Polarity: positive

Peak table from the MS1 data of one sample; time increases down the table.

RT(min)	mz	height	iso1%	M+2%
4.17	592.122	5.3e1	-	-
4.17	587.139	5.1e1	-	-
4.17	664.083	4.8e1	51	-
4.17	330.555	2.9e1	-	-
4.17	591.616	2.7e1	-	-
4.17	900.658	1.4e1	-	-
4.17	568.689	1.3e1	-	-
4.19	114.977	1.4e1	-	-
4.19	181.051	4.2e1	-	-
4.20	113.968	5.2e1	-	-
4.20	186.960	2.9e1	-	-
4.20	102.093	2.0e1	-	-
4.21	159.971	1.0e1	-	-
4.22	110.021	1.2e1	-	-
4.22	112.969	1.1e1	-	-
4.24	141.964	5.3e1	-	-
4.24	128.955	4.8e1	-	-
4.24	130.968	4.4e1	-	-
4.25	111.021	3.0e1	-	-
4.25	115.967	1.3e1	-	-
4.25	139.027	7.1e0	-	-
4.26	117.960	8.1e0	-	-
4.27	593.151	1.4e1	-	-
4.27	450.114	1.1e1	-	-
4.27	533.168	7.1e0	-	-
4.28	633.118	1.8e1	-	-
4.28	158.005	1.4e1	-	-
4.29	529.056	3.6e1	-	-
4.29	596.883	2.4e1	-	-
4.29	1838.429	1.3e1	-	-
4.30	690.094	1.1e1	-	-
4.30	449.123	2.1e1	-	-
4.32	111.023	3.6e1	-	-
4.32	577.173	2.0e1	-	-
4.32	112.963	1.2e1	-	-
4.32	100.512	1.0e1	-	-
4.33	111.986	1.8e1	-	-
4.33	130.010	1.0e1	-	-
4.33	139.963	7.6e0	-	-
4.35	158.006	1.8e1	-	-
4.35	112.017	1.9e1	-	-
4.37	130.970	5.0e1	-	-
4.37	110.021	1.2e1	-	-
4.38	139.990	8.1e0	-	-
4.39	197.087	3.9e1	-	-
4.39	105.036	3.5e1	-	-
4.39	235.183	2.0e1	-	-
4.39	536.227	1.8e1	-	-
4.40	179.074	4.7e1	-	-
4.40	566.174	4.3e1	-	-
4.40	664.095	3.0e1	-	-
4.40	771.216	1.8e1	-	-
4.40	780.190	1.6e1	-	-
4.40	171.998	9.1e0	-	-
4.41	611.165	2.6e1	-	-
4.41	819.208	5.4e1	-	-
4.41	623.141	2.4e1	-	-
4.42	1303.280	5.8e1	-	-
4.42	841.147	4.8e1	-	-
4.42	1465.320	3.2e1	62	-
4.43	647.168	5.4e1	-	-
4.43	652.132	2.2e1	-	-
4.44	219.105	3.4e1	-	-
4.45	678.599	1.1e1	-	-
4.46	169.979	1.1e1	-	-
4.46	235.187	1.1e1	-	-
4.46	117.938	7.4e0	-	-
4.47	128.952	4.2e1	-	-
4.47	158.006	2.2e1	-	-
4.48	111.984	2.0e1	-	-
4.49	737.090	3.0e1	81	-
4.50	112.021	1.5e1	-	-
4.51	577.161	1.8e1	-	-
4.52	130.973	4.2e1	-	-
4.52	145.933	1.2e1	-	-
4.52	597.181	1.8e1	-	-
4.53	685.164	6.3e1	-	-
4.53	141.960	4.7e1	-	-
4.53	593.161	2.6e1	-	-
4.53	154.998	2.2e1	-	-
4.53	332.228	1.9e1	-	-
4.54	579.188	3.5e1	-	-
4.55	279.177	3.1e1	-	-
4.57	594.170	1.2e1	-	-
4.59	141.964	5.4e1	-	-
4.60	111.982	1.9e1	-	-
4.61	112.018	2.0e1	-	-
4.62	114.977	1.6e1	-	-
4.62	145.930	1.1e1	-	-
4.62	184.975	8.1e0	-	-
4.63	117.939	1.0e1	-	-
4.63	107.072	9.1e0	-	-
4.66	115.968	1.7e1	-	-
4.66	434.027	7.1e0	-	-
4.67	154.996	1.4e1	-	-
4.67	114.966	7.2e0	-	-
4.68	111.986	1.7e1	-	-
4.68	789.203	2.1e1	-	-
4.69	313.150	1.4e1	-	-
4.71	141.961	5.5e1	-	-
4.71	112.964	1.5e1	-	-
4.71	100.514	9.1e0	-	-
4.71	102.012	9.1e0	-	-
4.72	595.180	4.3e1	-	-
4.72	102.093	1.7e1	-	-
4.73	112.020	1.6e1	-	-
4.74	114.972	1.1e1	-	-
4.75	655.186	2.3e1	-	-
4.75	139.027	7.6e0	-	-
4.76	112.017	1.4e1	-	-
4.79	139.021	7.1e0	-	-
4.79	141.963	6.3e1	-	-
4.79	145.947	1.2e1	-	-
4.80	186.961	4.2e1	-	-
4.83	128.955	4.7e1	-	-
4.83	577.174	3.2e1	-	-
4.83	111.988	1.6e1	-	-
4.83	171.994	8.1e0	-	-
4.84	111.021	4.3e1	-	-
4.85	855.148	6.0e1	-	-
4.85	177.058	5.0e1	-	-
4.85	147.045	3.7e1	-	-
4.85	678.094	3.0e1	-	-
4.85	809.166	1.8e1	-	-
4.86	775.225	5.5e1	-	-
4.86	793.204	4.6e1	-	-
4.86	799.177	2.4e1	-	-
4.86	827.134	2.3e1	-	-
4.86	209.152	9.1e0	-	-
4.87	798.186	3.1e1	-	-
4.87	826.169	3.0e1	-	-
4.87	824.653	1.4e1	-	-
4.88	413.074	4.2e1	-	-
4.89	775.006	2.2e1	-	-
4.89	776.561	2.0e1	-	-
4.89	102.092	1.7e1	-	-
4.89	115.969	1.6e1	-	-
4.89	415.070	1.4e1	-	-
4.90	625.200	2.0e1	-	-
4.90	509.136	5.0e1	-	-
4.90	142.972	1.0e1	-	-
4.90	578.177	9.1e0	-	-
4.92	851.273	1.8e1	-	-
4.93	145.937	1.8e1	-	-
4.93	171.989	9.8e0	-	-
4.96	717.199	1.1e1	-	-
4.96	579.174	2.2e1	-	-
4.97	169.982	2.0e1	-	-
4.97	568.168	7.6e0	-	-
5.00	186.959	3.1e1	-	-
5.01	700.194	2.7e1	-	-
5.01	112.962	1.4e1	-	-
5.01	102.094	2.0e1	-	-
5.04	570.326	1.2e1	-	-
5.06	655.195	4.2e1	-	-
5.07	609.204	5.1e1	-	-
5.07	117.936	9.1e0	-	-
5.08	159.970	1.0e1	-	-
5.09	117.961	9.2e0	-	-
5.11	130.008	1.1e1	-	-
5.12	307.113	2.3e1	-	-
5.13	595.176	4.6e1	-	-
5.13	112.018	2.0e1	-	-
5.13	839.098	1.1e1	-	-
5.15	802.237	3.5e1	-	-
5.15	110.021	1.7e1	-	-
5.15	143.961	1.0e1	-	-
5.16	155.003	1.8e1	-	-
5.16	838.763	9.1e0	-	-
5.18	639.206	3.8e1	37	-
5.18	186.961	3.4e1	-	-
5.18	799.175	2.9e1	-	-
5.19	145.934	2.1e1	-	-
5.19	114.972	1.3e1	-	-
5.19	100.511	1.2e1	-	-
5.20	111.978	1.3e1	-	-
5.20	111.523	1.3e1	-	-
5.22	154.998	1.6e1	-	-
5.24	123.047	1.0e1	-	-
5.25	139.025	1.0e1	-	-
5.28	110.023	1.3e1	-	-
5.28	589.093	2.0e1	-	-
5.28	590.093	2.0e1	-	-
5.28	114.973	1.0e1	-	-
5.29	592.066	6.3e1	-	-
5.29	829.201	5.5e1	-	-
5.29	525.131	3.7e1	-	-
5.29	1009.219	1.4e1	-	-
5.30	757.206	2.5e1	-	-
5.30	546.043	1.5e1	-	-
5.31	169.982	1.5e1	-	-
5.33	158.004	1.6e1	-	-
5.34	185.987	8.0e0	-	-
5.34	351.079	1.7e1	-	-
5.36	195.137	2.3e1	-	-
5.36	111.987	1.9e1	-	-
5.36	993.324	8.1e0	-	-
5.39	110.018	2.1e1	-	-
5.39	169.981	1.3e1	-	-
5.39	112.955	7.8e0	-	-
5.40	520.234	1.8e1	-	-
5.41	158.002	1.3e1	-	-
5.43	130.970	6.1e1	-	-
5.43	117.937	8.1e0	-	-
5.44	141.963	5.9e1	-	-
5.44	145.936	1.5e1	-	-
5.44	115.967	1.3e1	-	-
5.45	114.975	1.0e1	-	-
5.45	102.094	2.3e1	-	-
5.46	158.011	1.5e1	-	-
5.46	142.960	8.1e0	-	-
5.48	111.988	2.1e1	-	-
5.49	139.019	7.1e0	-	-
5.51	331.087	4.2e1	-	-
5.52	746.233	3.4e1	-	-
5.53	759.227	5.1e1	-	-
5.54	155.000	2.2e1	-	-
5.54	714.226	1.6e1	-	-
5.56	801.230	3.3e1	-	-
5.56	715.209	1.8e1	-	-
5.56	115.971	1.3e1	-	-
5.56	126.966	1.1e1	-	-
5.57	557.179	3.6e1	-	-
5.57	835.263	1.7e1	-	-
5.59	145.930	1.2e1	-	-
5.61	110.021	2.2e1	-	-
5.61	100.511	2.0e1	-	-
5.61	117.937	7.9e0	-	-
5.62	159.968	1.5e1	-	-
5.63	102.021	7.1e0	-	-
5.64	182.982	1.0e1	-	-
5.66	186.961	3.1e1	-	-
5.66	114.974	1.2e1	-	-
5.67	112.018	2.6e1	-	-
5.69	154.999	2.3e1	-	-
5.70	567.179	5.3e1	-	-
5.74	771.224	4.3e1	43	-
5.74	493.145	1.9e1	-	-
5.74	102.090	1.7e1	-	-
5.74	110.019	1.4e1	-	-
5.77	112.964	1.2e1	-	-
5.78	130.971	5.9e1	-	-
5.80	186.962	3.9e1	-	-
5.81	111.986	2.6e1	-	-
5.82	580.145	2.3e1	-	-
5.82	158.005	1.6e1	-	-
5.82	145.933	1.4e1	-	-
5.82	241.890	1.2e1	-	-
5.83	719.227	1.8e1	-	-
5.83	117.940	9.1e0	-	-
5.85	158.009	2.4e1	-	-
5.85	115.969	1.4e1	-	-
5.85	241.894	1.1e1	-	-
5.87	102.093	1.7e1	-	-
5.87	114.976	1.5e1	-	-
5.87	1478.600	7.1e0	-	-
5.89	155.001	1.9e1	-	-
5.89	775.221	1.2e1	-	-
5.89	171.154	9.1e0	-	-
5.89	142.966	8.2e0	-	-
5.90	100.508	1.3e1	-	-
5.92	233.992	1.1e1	-	-
5.94	1285.641	3.3e1	-	-
5.94	1279.247	2.1e1	-	-
5.94	114.971	1.4e1	-	-
5.94	158.002	1.7e1	-	-
5.94	1137.454	1.1e1	-	-
5.95	110.021	1.7e1	-	-
5.98	1466.519	1.0e1	-	-
5.98	184.988	9.1e0	-	-
5.99	112.971	1.8e1	-	-
6.01	154.997	1.8e1	-	-
6.03	155.001	2.1e1	-	-
6.04	700.198	3.3e1	-	-
6.04	631.183	1.9e1	-	-
6.04	102.018	9.1e0	-	-
6.06	186.963	3.9e1	-	-
6.06	775.217	2.0e1	-	-
6.08	659.213	3.4e1	-	-
6.11	186.959	4.1e1	-	-
6.11	689.217	6.3e1	-	-
6.11	690.237	2.5e1	-	-
6.11	169.978	1.4e1	-	-
6.11	1705.115	1.1e1	-	-
6.12	145.932	2.0e1	-	-
6.12	126.959	8.1e0	-	-
6.13	102.094	2.0e1	-	-
6.13	158.009	1.4e1	-	-
6.16	111.985	2.0e1	-	-
6.17	111.527	7.1e0	-	-
6.21	111.517	1.1e1	-	-
6.22	557.175	4.8e1	-	-
6.22	112.961	1.6e1	-	-
6.22	100.510	1.5e1	-	-
6.22	558.170	1.6e1	-	-
6.22	184.981	7.5e0	-	-
6.23	128.953	5.4e1	-	-
6.24	115.968	1.9e1	-	-
6.25	156.978	1.2e1	-	-
6.27	185.990	8.1e0	-	-
6.27	139.021	8.1e0	-	-
6.29	110.020	2.6e1	-	-
6.31	430.142	4.5e1	-	-
6.31	111.985	1.8e1	-	-
6.32	155.000	2.2e1	-	-
6.32	257.222	1.3e1	-	-
6.33	115.969	2.0e1	-	-
6.36	145.933	1.5e1	-	-
6.36	112.962	1.4e1	-	-
6.37	169.984	1.8e1	-	-
6.38	182.988	2.0e1	-	-
6.38	241.890	9.1e0	-	-
6.39	824.309	5.4e1	-	-
6.39	281.233	1.5e1	-	-
6.40	874.190	4.6e1	-	-
6.40	154.997	2.2e1	-	-
6.40	806.695	1.7e1	-	-
6.40	171.997	1.2e1	-	-
6.41	547.301	4.1e1	-	-
6.41	826.320	1.1e1	-	-
6.42	149.956	8.1e0	-	-
6.45	156.970	1.7e1	-	-
6.46	159.969	1.8e1	-	-
6.47	419.110	4.5e1	-	-
6.50	139.990	9.6e0	-	-
6.51	112.019	3.5e1	-	-
6.51	275.886	7.7e0	-	-
6.52	186.959	4.1e1	-	-
6.52	110.018	1.9e1	-	-
6.53	114.975	1.2e1	-	-
6.54	158.005	2.0e1	-	-
6.54	186.963	4.7e1	-	-
6.54	102.093	2.0e1	-	-
6.55	111.987	3.1e1	-	-
6.55	159.964	1.4e1	-	-
6.55	111.519	8.1e0	-	-
6.56	115.969	2.7e1	-	-
6.56	169.982	1.8e1	-	-
6.56	114.979	1.2e1	-	-
6.59	112.960	2.1e1	-	-
6.59	156.969	1.8e1	-	-
6.60	100.510	1.8e1	-	-
6.60	315.236	1.8e1	-	-
6.60	158.005	1.3e1	-	-
6.60	117.959	7.2e0	-	-
6.61	185.987	9.1e0	-	-
6.62	159.969	1.9e1	-	-
6.62	800.296	1.4e1	-	-
6.64	102.021	1.4e1	-	-
6.65	128.955	6.1e1	-	-
6.65	186.959	4.6e1	-	-
6.65	145.933	1.7e1	-	-
6.65	169.981	1.8e1	-	-
6.66	117.937	1.0e1	-	-
6.67	114.974	1.2e1	-	-
6.67	139.987	1.2e1	-	-
6.68	154.996	2.2e1	-	-
6.70	182.988	1.8e1	-	-
6.70	143.958	8.6e0	-	-
6.71	241.888	1.5e1	-	-
6.73	130.009	9.4e0	-	-
6.74	169.981	1.7e1	-	-
6.74	111.517	1.1e1	-	-
6.75	115.966	1.8e1	-	-
6.75	102.090	1.2e1	-	-
6.75	236.942	1.0e1	-	-
6.76	182.981	2.0e1	-	-
6.76	143.964	1.0e1	-	-
6.77	130.969	5.6e1	-	-
6.77	112.961	1.6e1	-	-
6.78	111.519	1.0e1	-	-
6.78	139.031	7.1e0	-	-
6.79	145.933	1.8e1	-	-
6.79	114.975	1.6e1	-	-
6.81	111.985	2.5e1	-	-
6.82	112.018	3.4e1	-	-
6.82	156.969	1.4e1	-	-
6.85	100.512	1.7e1	-	-
6.85	112.521	7.8e0	-	-
6.86	184.992	9.2e0	-	-
6.86	117.938	9.1e0	-	-
6.87	111.523	1.3e1	-	-
6.89	158.002	1.9e1	-	-
6.91	115.967	2.2e1	-	-
6.91	114.973	1.2e1	-	-
6.91	130.014	9.1e0	-	-
6.91	599.187	8.1e0	-	-
6.92	186.963	5.0e1	-	-
6.93	145.935	1.2e1	-	-
6.93	143.965	9.1e0	-	-
6.94	111.987	2.1e1	-	-
6.96	186.962	5.0e1	-	-
6.96	236.943	1.0e1	-	-
6.98	112.517	9.1e0	-	-
6.98	258.885	9.1e0	-	-
7.04	143.962	1.7e1	-	-
7.04	139.989	1.6e1	-	-
7.07	155.003	2.1e1	-	-
7.07	100.014	1.1e1	-	-
7.07	102.025	9.1e0	-	-
